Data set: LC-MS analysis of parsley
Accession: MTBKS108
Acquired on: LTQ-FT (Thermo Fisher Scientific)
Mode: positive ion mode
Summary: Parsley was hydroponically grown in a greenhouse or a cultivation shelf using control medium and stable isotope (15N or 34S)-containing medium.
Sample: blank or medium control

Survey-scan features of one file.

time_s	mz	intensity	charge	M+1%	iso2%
898	789.255	9.7e2	-	-	-
901	690.593	1.7e3	-	-	-
907	182.985	1.8e3	-	-	-
911	649.981	1.6e3	-	-	-
911	480.428	1.3e3	-	-	-
914	581.546	1.5e3	-	-	-
914	736.632	1.3e3	-	-	-
914	480.409	1.2e3	-	-	-
917	1381.127	9.7e2	-	-	-
920	287.222	1.2e3	-	-	-
927	232.980	1.1e3	-	-	-
940	232.980	1.7e3	-	-	-
950	526.165	1.7e3	-	-	-
950	649.966	1.6e3	-	-	-
950	1381.119	1.2e3	-	-	-
950	736.623	1.2e3	-	-	-
950	789.239	9.9e2	-	-	-
953	613.854	2.2e3	-	-	-
953	502.245	1.1e3	-	-	-
959	613.823	1.9e3	-	-	-
959	690.546	1.5e3	-	-	-
959	526.137	1.4e3	-	-	-
959	649.928	1.4e3	-	-	-
959	502.223	1.0e3	-	-	-
966	232.980	2.7e3	-	-	-
966	581.528	1.4e3	-	-	-
966	526.149	1.3e3	-	-	-
966	552.453	1.2e3	-	-	-
969	736.604	1.3e3	-	-	-
975	613.844	1.8e3	-	-	-
975	552.461	1.7e3	-	-	-
975	581.537	1.6e3	-	-	-
975	690.572	1.5e3	-	-	-
975	649.952	1.4e3	-	-	-
975	480.404	1.1e3	-	-	-
979	283.263	1.7e3	-	-	-
982	581.546	1.9e3	-	-	-
982	552.467	1.6e3	-	-	-
985	637.525	1.3e3	-	-	-
985	287.222	1.2e3	-	-	-
985	304.248	9.8e2	-	-	-
995	198.185	1.4e3	-	-	-
1001	552.476	1.7e3	-	-	-
1001	526.169	1.6e3	-	-	-
1001	480.417	1.2e3	-	-	-
1001	299.062	9.7e2	-	-	-
1005	613.861	1.9e3	-	-	-
1005	581.557	1.8e3	-	-	-
1011	613.871	2.1e3	-	-	-
1011	526.176	1.4e3	-	-	-
1014	649.978	1.5e3	-	-	-
1017	502.261	1.2e3	-	-	-
1021	581.583	1.3e3	-	-	-
1024	613.877	1.7e3	-	-	-
1024	552.492	1.6e3	-	-	-
1024	690.609	1.5e3	-	-	-
1024	649.987	1.4e3	-	-	-
1027	581.565	1.9e3	-	-	-
1027	198.185	1.6e3	-	-	-
1027	526.185	1.3e3	-	-	-
1034	581.558	1.8e3	-	-	-
1034	526.174	1.6e3	-	-	-
1034	649.975	1.6e3	-	-	-
1034	480.421	1.2e3	-	-	-
1034	441.988	1.1e3	-	-	-
1034	502.256	1.1e3	-	-	-
1034	409.247	1.0e3	-	-	-
1034	789.252	9.8e2	-	-	-
1034	381.026	9.8e2	-	-	-
1043	613.845	1.7e3	-	-	-
1043	690.572	1.6e3	-	-	-
1043	581.539	1.5e3	-	-	-
1043	526.154	1.3e3	-	-	-
1043	274.007	1.3e3	-	-	-
1043	765.609	1.1e3	-	-	-
1043	480.407	1.0e3	-	-	-
1047	1381.148	1.2e3	-	-	-
1060	249.206	2.5e3	-	-	-
1060	581.545	1.4e3	-	-	-
1060	649.961	1.4e3	-	-	-
1063	690.585	1.5e3	-	-	-
1063	736.622	1.0e3	-	-	-
1066	552.475	1.3e3	-	-	-
1069	198.185	1.4e3	-	-	-
1072	613.877	1.9e3	-	-	-
1072	526.184	1.5e3	-	-	-
1072	502.265	9.7e2	-	-	-
1079	249.206	2.1e3	-	-	-
1082	480.421	1.2e3	-	-	-
1085	613.866	1.9e3	-	-	-
1085	581.559	1.7e3	-	-	-
1085	552.481	1.7e3	-	-	-
1085	690.598	1.5e3	-	-	-
1085	526.174	1.5e3	-	-	-
1098	581.522	1.9e3	-	-	-
1098	552.447	1.8e3	-	-	-
1102	613.827	2.0e3	-	-	-
1102	690.552	1.8e3	-	-	-
1102	480.389	1.2e3	-	-	-
1105	690.590	1.7e3	-	-	-
1105	649.964	1.4e3	-	-	-
1108	693.551	9.9e2	-	-	-
1111	552.457	1.2e3	-	-	-
1111	581.533	1.1e3	-	-	-
1111	526.147	1.0e3	-	-	-
1111	287.222	9.8e2	-	-	-
1118	581.540	1.7e3	-	-	-
1118	649.953	1.5e3	-	-	-
1118	723.598	1.2e3	-	-	-
1118	480.404	1.1e3	-	-	-
1118	736.607	1.1e3	-	-	-
1121	249.206	2.5e3	-	-	-
1124	232.980	2.9e3	-	-	-
1124	690.589	1.5e3	-	-	-
1127	773.563	1.0e3	-	-	-
1131	581.561	1.8e3	-	-	-
1131	552.488	1.8e3	-	-	-
1131	480.424	1.3e3	-	-	-
1131	502.264	1.1e3	-	-	-
1131	441.994	9.9e2	-	-	-
1134	613.876	2.0e3	-	-	-
1134	690.608	1.7e3	-	-	-
1137	581.571	1.7e3	-	-	-
1137	526.184	1.7e3	-	-	-
1137	552.495	1.5e3	-	-	-
1137	198.185	1.5e3	-	-	-
1137	480.429	1.2e3	-	-	-
1140	232.980	2.9e3	-	-	-
1140	613.893	1.4e3	-	-	-
1140	552.506	1.1e3	-	-	-
1153	649.974	1.1e3	-	-	-
1157	182.985	1.0e3	-	-	-
1160	622.533	1.1e3	-	-	-
1164	690.578	1.7e3	-	-	-
1164	480.412	1.1e3	-	-	-
1167	581.548	1.8e3	-	-	-
1167	581.538	1.7e3	-	-	-
1167	354.319	1.0e3	-	-	-
1170	552.459	1.6e3	-	-	-
1177	613.832	2.0e3	-	-	-
1177	581.526	1.7e3	-	-	-
1177	526.144	1.5e3	-	-	-
1177	502.232	1.0e3	-	-	-
1190	649.925	1.5e3	-	-	-
1190	223.064	1.0e3	-	-	-
1193	232.980	2.9e3	-	-	-
1193	613.818	2.1e3	-	-	-
1193	552.439	1.7e3	-	-	-
1193	690.546	1.7e3	-	-	-
1196	283.263	1.9e3	-	-	-
1196	526.147	1.5e3	-	-	-
1196	480.396	1.3e3	-	-	-
1196	1381.067	1.0e3	-	-	-
1199	783.619	9.8e2	-	-	-
1203	581.531	1.7e3	-	-	-
1203	690.561	1.6e3	-	-	-
1203	649.944	1.5e3	-	-	-
1206	637.525	1.4e3	-	-	-
1206	502.239	1.0e3	-	-	-
1209	581.541	1.8e3	-	-	-
1209	299.062	1.7e3	-	-	-
1209	298.082	1.3e3	-	-	-
1209	269.284	1.0e3	-	-	-
1209	683.531	9.9e2	-	-	-
1212	613.848	1.9e3	-	-	-
1212	495.834	1.1e3	-	-	-
1215	198.185	1.3e3	-	-	-
1219	649.932	1.6e3	-	-	-
1219	480.388	1.1e3	-	-	-
1222	249.206	2.2e3	1	18	-
1222	581.519	1.8e3	-	-	-
1222	690.549	1.6e3	-	-	-
1222	526.137	1.6e3	-	-	-
1222	552.444	1.5e3	-	-	-
1225	552.466	1.7e3	-	-	-
1232	613.839	1.9e3	-	-	-
1232	552.457	1.7e3	-	-	-
1232	649.946	1.5e3	-	-	-
1232	526.151	1.4e3	-	-	-
1232	480.400	1.2e3	-	-	-
1241	552.476	1.8e3	-	-	-
1245	690.596	1.7e3	-	-	-
1245	649.970	1.5e3	-	-	-
1245	1381.140	1.1e3	-	-	-
1251	381.023	9.8e2	-	-	-
1258	635.510	1.0e3	-	-	-
1267	613.848	1.9e3	-	-	-
1267	581.542	1.8e3	-	-	-
1267	552.466	1.7e3	-	-	-
1267	690.577	1.6e3	-	-	-
1267	526.158	1.6e3	-	-	-
1267	649.956	1.6e3	-	-	-
1267	480.406	1.2e3	-	-	-
1267	502.243	1.1e3	-	-	-
1270	198.185	1.6e3	-	-	-
1280	1381.108	1.1e3	-	-	-
1280	797.636	9.8e2	-	-	-
1287	649.978	1.6e3	-	-	-
1287	287.222	1.1e3	-	-	-
1290	581.552	1.7e3	-	-	-
1290	552.475	1.7e3	-	-	-
1296	736.636	1.6e3	-	-	-
1296	741.573	1.1e3	1	38	-
1300	182.985	1.1e3	-	-	-
1303	613.835	1.5e3	-	-	-
1303	581.530	1.4e3	-	-	-
1303	409.237	1.0e3	-	-	-
1306	736.613	1.0e3	-	-	-
1309	249.206	2.3e3	-	-	-
1313	736.638	1.1e3	-	-	-
1319	690.590	1.5e3	-	-	-
1319	649.967	1.5e3	-	-	-
1319	526.166	1.4e3	-	-	-
1332	613.874	1.8e3	-	-	-
1332	581.566	1.7e3	-	-	-
1332	552.489	1.6e3	-	-	-
1332	526.180	1.4e3	-	-	-
1335	736.603	1.1e3	-	-	-
1335	441.973	1.0e3	-	-	-
1338	581.536	1.8e3	-	-	-
1338	649.948	1.6e3	-	-	-
1338	765.609	1.1e3	-	-	-
1338	409.234	1.0e3	-	-	-
1342	297.082	2.8e3	-	-	-
1342	249.206	2.2e3	-	-	-
1342	516.973	1.4e3	-	-	-
1348	480.395	1.2e3	-	-	-
1351	325.210	3.2e3	-	-	-
1358	409.240	1.2e3	-	-	-
1358	1381.100	1.1e3	-	-	-
1358	381.016	9.7e2	-	-	-
1371	297.083	2.3e3	-	-	-
1371	480.386	1.0e3	-	-	-
1374	690.557	1.1e3	-	-	-
1374	581.521	1.1e3	-	-	-
1377	283.263	1.6e3	-	-	-
1381	480.409	1.2e3	-	-	-
1381	182.985	1.0e3	-	-	-
1387	552.457	1.6e3	-	-	-
1390	613.853	2.0e3	-	-	-
1390	198.185	1.5e3	-	-	-
1390	502.246	1.0e3	-	-	-
1393	690.582	1.7e3	-	-	-
1393	736.618	1.0e3	-	-	-
1397	268.061	1.2e3	-	-	-
1406	613.825	1.9e3	-	-	-
1406	581.520	1.6e3	-	-	-
1406	552.446	1.6e3	-	-	-
1406	649.938	1.5e3	-	-	-
1406	526.144	1.4e3	-	-	-
1410	198.185	1.6e3	-	-	-
1410	182.985	1.1e3	-	-	-
1423	227.983	1.0e3	-	-	-
1426	613.840	1.8e3	-	-	-
1432	313.310	1.3e3	-	-	-
1435	613.852	2.0e3	-	-	-
1435	581.544	1.8e3	-	-	-
1435	526.161	1.6e3	-	-	-
1435	649.959	1.5e3	-	-	-
1435	441.977	1.0e3	-	-	-
1439	552.471	1.7e3	-	-	-
1439	690.582	1.7e3	-	-	-
1439	480.411	1.3e3	-	-	-
1439	736.618	1.1e3	-	-	-
1442	613.860	2.1e3	-	-	-
1442	1381.109	1.1e3	-	-	-
1452	198.185	1.3e3	-	-	-
1452	279.159	1.0e3	-	-	-
1455	526.166	1.6e3	-	-	-
1455	502.249	1.1e3	-	-	-
1458	268.061	1.6e3	-	-	-
1468	581.522	1.5e3	-	-	-
1471	735.597	9.8e2	-	-	-
1474	199.988	9.9e2	-	-	-
1477	690.571	1.7e3	-	-	-
1477	649.947	1.6e3	-	-	-
1477	198.185	1.4e3	-	-	-
1477	480.405	1.4e3	-	-	-
1477	502.242	1.2e3	-	-	-
1477	1381.090	1.1e3	-	-	-
1477	381.010	1.1e3	-	-	-
1477	789.218	9.8e2	-	-	-
1477	441.970	9.7e2	-	-	-
1481	409.232	1.1e3	-	-	-
1484	613.838	1.9e3	-	-	-
1484	552.457	1.7e3	-	-	-
1484	526.150	1.5e3	-	-	-
1484	581.530	1.2e3	-	-	-
1484	279.159	9.8e2	-	-	-
1487	690.564	1.4e3	-	-	-
1487	227.983	1.2e3	-	-	-
1490	613.853	1.4e3	-	-	-
1497	581.544	1.6e3	-	-	-
1497	304.248	9.8e2	-	-	-
1503	613.855	1.7e3	-	-	-
1503	227.983	1.1e3	-	-	-
1507	690.587	1.8e3	-	-	-
1510	581.552	1.9e3	-	-	-
1510	649.968	1.5e3	-	-	-
1510	789.240	9.8e2	-	-	-
1513	255.030	1.2e3	-	-	-
1516	526.170	1.8e3	-	-	-
1516	279.004	1.6e3	-	-	-
1516	227.983	1.1e3	-	-	-
1516	502.254	1.1e3	-	-	-
1519	287.222	1.3e3	-	-	-
1523	249.206	2.9e3	-	-	-
1523	736.630	1.2e3	-	-	-
1529	526.157	1.4e3	-	-	-
1532	581.541	1.6e3	-	-	-
1532	690.575	1.6e3	-	-	-
1539	690.591	1.6e3	-	-	-
1542	255.030	9.7e2	-	-	-
1549	198.185	1.6e3	-	-	-
1549	287.222	1.4e3	-	-	-
1552	613.872	1.8e3	-	-	-
1552	581.562	1.6e3	-	-	-
1552	552.483	1.6e3	-	-	-
1552	526.178	1.5e3	-	-	-
1555	690.606	1.5e3	-	-	-
1555	227.983	1.1e3	-	-	-
1558	581.571	1.2e3	-	-	-
1568	1381.115	1.1e3	-	-	-
1568	1104.918	1.0e3	-	-	-
1571	613.840	2.1e3	-	-	-
1571	581.534	2.0e3	-	-	-
1571	552.458	1.8e3	-	-	-
1571	690.566	1.8e3	-	-	-
1571	526.153	1.6e3	-	-	-
1571	736.603	1.3e3	-	-	-
1571	502.238	1.2e3	-	-	-
1571	409.234	1.1e3	-	-	-
1574	268.061	2.2e3	-	-	-
1578	409.242	9.8e2	-	-	-
1581	227.983	1.2e3	-	-	-
1581	250.051	9.8e2	-	-	-
1585	198.185	1.4e3	-	-	-
1591	581.575	1.6e3	-	-	-
1591	526.187	1.2e3	-	-	-
1591	255.030	1.2e3	-	-	-
1595	690.598	1.6e3	-	-	-
1598	613.862	2.1e3	-	-	-
1598	581.554	2.0e3	-	-	-
1598	649.970	1.6e3	-	-	-
1598	480.417	1.4e3	-	-	-
1598	283.263	1.3e3	-	-	-
1598	199.988	1.2e3	-	-	-
1598	1381.129	1.0e3	-	-	-
1604	227.983	1.3e3	-	-	-
1604	182.985	1.2e3	-	-	-
1607	552.465	1.6e3	-	-	-
1611	613.849	2.1e3	-	-	-
1611	690.572	1.7e3	-	-	-
1611	581.543	1.6e3	-	-	-
1611	649.957	1.6e3	-	-	-
1611	502.243	1.1e3	-	-	-
1611	736.613	1.1e3	-	-	-
1614	287.222	1.4e3	-	-	-
1614	480.423	1.4e3	-	-	-
1614	789.244	9.8e2	-	-	-
1627	736.636	1.5e3	-	-	-
1630	613.877	1.9e3	-	-	-
1630	552.489	1.6e3	-	-	-
1630	690.607	1.6e3	-	-	-
1630	526.183	1.6e3	-	-	-
1630	581.569	1.5e3	-	-	-
1630	649.986	1.5e3	-	-	-
1630	480.428	1.2e3	-	-	-
1630	255.030	1.0e3	-	-	-
1637	198.185	1.5e3	-	-	-
1649	526.160	1.5e3	-	-	-
1653	199.988	1.1e3	-	-	-
1653	502.257	1.0e3	-	-	-
1653	1381.134	1.0e3	-	-	-
1656	227.983	1.3e3	-	-	-
1659	613.840	1.4e3	-	-	-
1659	552.456	1.1e3	-	-	-
1662	581.545	1.7e3	-	-	-
1662	480.409	1.2e3	-	-	-
1669	613.868	1.9e3	-	-	-
1669	552.485	1.8e3	-	-	-
1669	581.561	1.8e3	-	-	-
1669	526.178	1.6e3	-	-	-
1669	182.985	1.0e3	-	-	-
1669	441.993	1.0e3	-	-	-
1672	552.494	1.4e3	-	-	-
1678	613.861	2.0e3	-	-	-
1678	480.416	1.3e3	-	-	-
1682	526.169	1.6e3	-	-	-
1682	409.245	1.0e3	-	-	-
1682	502.254	1.0e3	-	-	-
1685	552.478	1.6e3	-	-	-
1688	690.600	1.6e3	-	-	-
1695	249.206	3.2e3	-	-	-
1698	649.956	1.5e3	-	-	-
1698	409.238	9.9e2	-	-	-
1698	736.613	9.8e2	-	-	-
1701	268.061	1.2e3	-	-	-
1704	690.591	1.6e3	-	-	-
1704	649.973	1.6e3	-	-	-
